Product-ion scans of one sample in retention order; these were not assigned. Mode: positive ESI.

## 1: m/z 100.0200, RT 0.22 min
58.9538 2
58.9982 77
59.9408 2
59.9990 4
77.0085 56
78.0093 3
82.0138 100
83.0144 4
95.0189 11

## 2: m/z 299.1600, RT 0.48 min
70.0654 20
84.0809 44
101.0601 10
110.0711 11
130.0865 15
152.0702 10
181.0971 10
227.1404 7
281.1461 10
299.1579 100

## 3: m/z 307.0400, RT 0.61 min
84.0808 5
169.0644 4
170.0723 7
179.0441 4
189.0271 4
205.0413 16
206.0566 11
207.0384 100
208.0417 31
307.0427 8

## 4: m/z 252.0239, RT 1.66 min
56.0615 3
75.0805 5
137.1688 4
151.0022 5
163.0869 9
207.0769 31
233.0916 47
252.0241 100

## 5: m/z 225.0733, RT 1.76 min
84.0809 10
126.0545 9
162.0548 11
199.9266 6
225.0728 100

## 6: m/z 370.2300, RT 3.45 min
81.0699 2
84.0807 3
93.0700 2
95.0490 2
95.0856 2
110.0712 3
243.7579 2
332.4007 2
353.2487 1
370.2275 100

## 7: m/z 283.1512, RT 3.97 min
79.0542 3
81.0702 4
95.0858 6
97.1010 3
107.0862 4
109.1015 5
113.0601 4
237.1638 6
247.2726 3
283.1496 100

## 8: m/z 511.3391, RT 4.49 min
101.0458 52
349.2719 100
417.7018 55

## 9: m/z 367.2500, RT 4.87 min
69.0702 5
71.0859 5
81.0700 6
84.0808 5
95.0855 5
115.0323 7
119.0853 7
252.1605 6
305.2084 5
367.2459 100

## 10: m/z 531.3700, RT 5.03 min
81.0933 64
93.0698 82
107.0857 100
242.8351 61
278.2669 70
480.0312 69

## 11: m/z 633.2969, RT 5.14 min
224.0607 13
329.1157 40
331.1353 12
347.1274 100
349.1413 54
359.1283 11
365.1371 13
367.1537 20
508.2126 10
633.2985 10

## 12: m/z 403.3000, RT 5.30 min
69.0701 29
81.0700 31
95.0853 21
114.0914 24
121.1012 21
147.1167 20
163.0761 19
189.1263 21
223.1478 19
403.2964 100

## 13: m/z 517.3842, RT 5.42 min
81.0697 14
125.0958 8
131.0854 6
188.0702 9
274.0534 7
448.2476 9
517.3823 100

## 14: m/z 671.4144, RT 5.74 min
83.0253 79
216.1924 97
245.9967 100
284.9247 100
341.9161 83

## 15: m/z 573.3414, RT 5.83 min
146.0579 12
148.0731 24
162.1119 7
194.1811 6
202.0837 100
218.8456 6
315.1665 67
327.1670 43
550.3766 7
573.3442 10

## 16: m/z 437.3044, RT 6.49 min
95.0855 44
145.1010 70
159.1169 51
161.1324 58
173.1315 48
185.1321 100
187.1480 63
199.1477 60
231.1382 46
233.1536 43

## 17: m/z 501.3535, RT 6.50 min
50.2405 1
59.2097 2
75.6845 2
80.2724 2
111.0727 2
120.2476 2
138.3159 2
501.3542 100

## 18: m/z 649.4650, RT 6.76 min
56.4594 4
100.2251 5
106.5545 4
108.5137 5
177.2946 5
241.5106 6
335.2199 27
337.2357 26
459.5826 5
649.4637 100

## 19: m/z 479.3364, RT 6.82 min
72.8929 3
115.0362 34
167.1355 4
358.9080 4
479.3337 100

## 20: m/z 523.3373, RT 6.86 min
53.0308 3
253.0781 5
479.3526 5
481.3276 100
482.3316 78
483.3349 5
523.3369 76

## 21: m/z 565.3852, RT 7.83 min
81.0704 4
140.0645 4
145.0865 15
155.0313 100
442.2144 4
480.8539 4
485.2620 4
565.3866 26

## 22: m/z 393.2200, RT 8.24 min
53.0000 3
145.9223 3
192.1310 3
307.1351 15
309.1493 37
311.1668 19
327.1619 16
329.1768 100
330.1804 6
347.1886 37

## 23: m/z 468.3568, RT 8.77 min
186.0649 13
305.2812 10
427.2218 2
453.8062 2
468.3569 100

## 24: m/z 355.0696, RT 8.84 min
73.0470 37
79.0213 9
91.0573 100
93.0366 14
95.0158 18
117.0729 11
131.0883 8
268.9775 9
285.0091 57
355.0694 38

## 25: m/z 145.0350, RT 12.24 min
62.9294 5
84.9597 16
97.0076 8
102.9702 2
103.9554 3
104.0085 2
121.9660 28
122.0191 100
145.0349 2

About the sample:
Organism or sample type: Mus musculus
Instrument: Q Exactive
This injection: method: C18 reverse phase, positive mode, Q Exactive; latitude and longitude as deposited: 42.06 N, 87.67 W; strain: C57BL/6N; treatment: MV; sleep: ad libitum; material: stool; time: surgery; extract: methanol-water (1:1)
Study: ONR Primary - Stool
MassIVE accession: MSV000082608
